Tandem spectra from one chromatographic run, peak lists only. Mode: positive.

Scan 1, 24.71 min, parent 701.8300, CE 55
537.756 (98), 242.222 (100), 95.619 (89)

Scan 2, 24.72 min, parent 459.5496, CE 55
126.088 (92), 59.918 (100), 52.989 (82), 52.075 (83)

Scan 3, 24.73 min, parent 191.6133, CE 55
87.559 (90), 78.805 (100), 73.793 (85), 61.675 (97), 54.311 (74)

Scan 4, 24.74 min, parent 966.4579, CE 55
771.812 (100), 441.167 (81), 103.381 (79), 101.446 (75), 71.380 (81), 70.724 (70)

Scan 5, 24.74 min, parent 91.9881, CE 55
89.575 (91), 78.732 (94), 72.044 (97), 67.954 (92), 56.107 (100), 55.244 (87)

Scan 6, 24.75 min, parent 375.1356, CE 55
334.613 (83), 276.440 (90), 264.502 (100), 200.615 (86), 172.812 (90), 144.568 (95), 125.222 (91), 123.685 (93), 85.346 (90), 77.541 (88), 73.380 (88), 71.179 (89), 68.936 (81), 68.734 (73), 66.156 (85), 60.512 (70), 58.629 (84)

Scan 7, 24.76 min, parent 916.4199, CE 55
393.763 (88), 381.757 (93), 351.955 (98), 333.894 (100), 255.211 (86), 199.197 (86), 166.075 (89), 145.833 (84), 99.855 (84)

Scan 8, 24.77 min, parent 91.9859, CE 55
86.464 (80), 80.020 (100), 51.759 (81)

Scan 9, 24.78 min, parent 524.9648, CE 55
517.936 (90), 384.315 (100), 126.048 (79), 124.833 (76)

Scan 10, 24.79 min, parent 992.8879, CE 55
786.810 (100), 417.681 (86), 411.079 (78), 411.023 (86), 379.945 (80), 214.778 (81), 158.908 (86), 125.950 (92), 106.952 (88), 88.961 (77), 82.093 (82)

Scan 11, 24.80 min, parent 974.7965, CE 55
288.435 (87), 165.769 (97), 149.731 (90), 121.136 (93), 101.889 (100), 68.120 (87)

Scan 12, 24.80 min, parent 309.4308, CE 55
180.077 (100), 127.732 (84), 111.442 (76), 109.593 (80), 76.200 (83), 75.541 (73), 72.571 (79), 69.972 (76), 68.773 (72), 66.695 (67), 63.688 (86), 62.535 (77)

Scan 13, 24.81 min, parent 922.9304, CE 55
721.365 (84), 301.899 (91), 230.939 (81), 83.196 (100)

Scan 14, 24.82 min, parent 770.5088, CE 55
737.880 (100), 218.057 (71), 146.891 (72), 104.899 (74)

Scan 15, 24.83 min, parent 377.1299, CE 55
370.177 (100), 268.252 (86), 179.882 (91), 84.052 (81), 52.076 (84)

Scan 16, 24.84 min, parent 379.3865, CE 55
326.805 (84), 117.841 (80), 100.127 (100), 67.008 (88), 51.910 (75), 51.895 (69)

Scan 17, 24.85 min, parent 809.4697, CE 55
756.838 (91), 723.631 (95), 441.294 (93), 341.315 (100), 280.215 (89), 97.095 (78)

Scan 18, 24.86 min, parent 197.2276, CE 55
93.788 (88), 82.632 (100), 69.466 (95), 62.169 (92)

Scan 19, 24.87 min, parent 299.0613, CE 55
277.165 (93), 238.843 (98), 188.723 (99), 84.912 (100), 68.836 (85), 68.196 (92), 62.469 (82), 58.726 (83), 57.209 (93), 53.436 (83), 50.282 (78)

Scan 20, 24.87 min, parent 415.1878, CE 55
252.823 (100), 159.363 (94), 86.933 (73), 85.516 (69), 70.144 (63), 61.423 (68), 55.696 (58)

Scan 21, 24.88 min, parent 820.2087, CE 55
568.841 (91), 511.453 (88), 368.762 (100), 303.642 (80), 199.421 (86), 79.759 (89), 73.726 (87), 67.612 (75), 67.346 (76), 57.255 (65)

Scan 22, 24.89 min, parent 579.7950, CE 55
508.604 (87), 350.059 (86), 88.070 (100), 76.554 (78), 51.693 (81)

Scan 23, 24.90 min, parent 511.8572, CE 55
381.180 (100), 340.638 (88), 166.325 (94), 158.735 (88), 101.844 (86), 95.940 (86), 85.220 (88), 79.832 (76), 75.321 (82), 65.691 (87), 63.408 (73), 63.021 (70), 57.184 (73), 50.184 (77)

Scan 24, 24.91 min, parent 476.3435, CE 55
360.526 (97), 323.116 (82), 285.374 (91), 140.466 (100), 85.023 (77), 84.635 (96), 50.991 (74)

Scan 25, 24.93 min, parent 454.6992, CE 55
224.803 (100), 170.165 (100), 167.133 (98), 140.171 (91), 82.902 (85)

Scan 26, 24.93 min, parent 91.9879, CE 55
87.093 (83), 86.867 (100), 85.064 (97), 82.892 (89), 80.998 (93), 68.044 (79), 62.032 (83), 58.059 (72), 53.930 (85), 53.081 (64)

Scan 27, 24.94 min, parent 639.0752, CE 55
123.334 (91), 74.367 (91), 66.493 (79), 54.045 (100), 50.531 (72)

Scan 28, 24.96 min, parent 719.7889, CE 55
320.777 (96), 116.024 (100), 102.051 (84), 98.013 (87), 57.893 (78)

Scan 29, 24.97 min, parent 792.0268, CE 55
590.885 (100), 501.435 (100), 169.177 (85), 88.997 (86)

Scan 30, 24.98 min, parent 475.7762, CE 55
424.225 (100), 183.241 (91), 79.420 (71), 78.310 (73), 74.867 (74), 53.494 (67)

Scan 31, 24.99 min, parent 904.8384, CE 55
835.212 (88), 824.579 (84), 781.432 (85), 584.325 (100), 264.109 (85), 112.965 (89)

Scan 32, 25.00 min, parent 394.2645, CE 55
332.135 (95), 270.288 (92), 193.821 (88), 155.080 (100), 115.993 (91), 104.860 (87)

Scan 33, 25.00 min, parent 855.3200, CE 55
707.310 (91), 625.556 (89), 150.939 (100), 91.988 (77)

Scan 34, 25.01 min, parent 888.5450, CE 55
852.475 (100), 712.374 (97), 635.664 (83), 441.365 (97), 235.909 (87), 187.204 (84), 147.039 (98)

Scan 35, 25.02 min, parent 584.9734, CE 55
419.549 (100), 404.593 (99), 233.379 (90), 159.051 (82), 142.987 (92), 127.201 (96), 120.004 (95), 107.785 (86), 78.205 (87), 68.161 (92), 51.689 (72)

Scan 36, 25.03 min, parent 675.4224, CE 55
348.255 (89), 338.089 (99), 322.228 (100), 71.886 (84), 51.930 (85)

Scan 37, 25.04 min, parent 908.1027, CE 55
807.890 (100), 347.000 (98), 346.715 (100), 184.171 (79), 182.033 (93)

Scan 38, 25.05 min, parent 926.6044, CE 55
907.247 (94), 408.362 (94), 395.032 (94), 388.898 (100), 365.433 (87), 91.026 (80), 72.086 (71)

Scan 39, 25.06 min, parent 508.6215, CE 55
337.682 (100), 250.127 (79), 153.971 (77), 55.073 (77)

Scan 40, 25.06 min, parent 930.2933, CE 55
870.166 (89), 860.242 (98), 732.869 (100), 416.978 (92), 321.818 (81), 301.779 (87), 110.892 (85), 90.102 (73), 84.941 (80)

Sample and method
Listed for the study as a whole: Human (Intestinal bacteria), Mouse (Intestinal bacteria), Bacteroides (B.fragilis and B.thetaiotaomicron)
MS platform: Thermo Q-Exactive HF
Run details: treatment: 13C-labelled inulin tracer; material: culture medium supernatant; method: Fmoc-derivatization-LC-HRMS; time: 24 h
Title: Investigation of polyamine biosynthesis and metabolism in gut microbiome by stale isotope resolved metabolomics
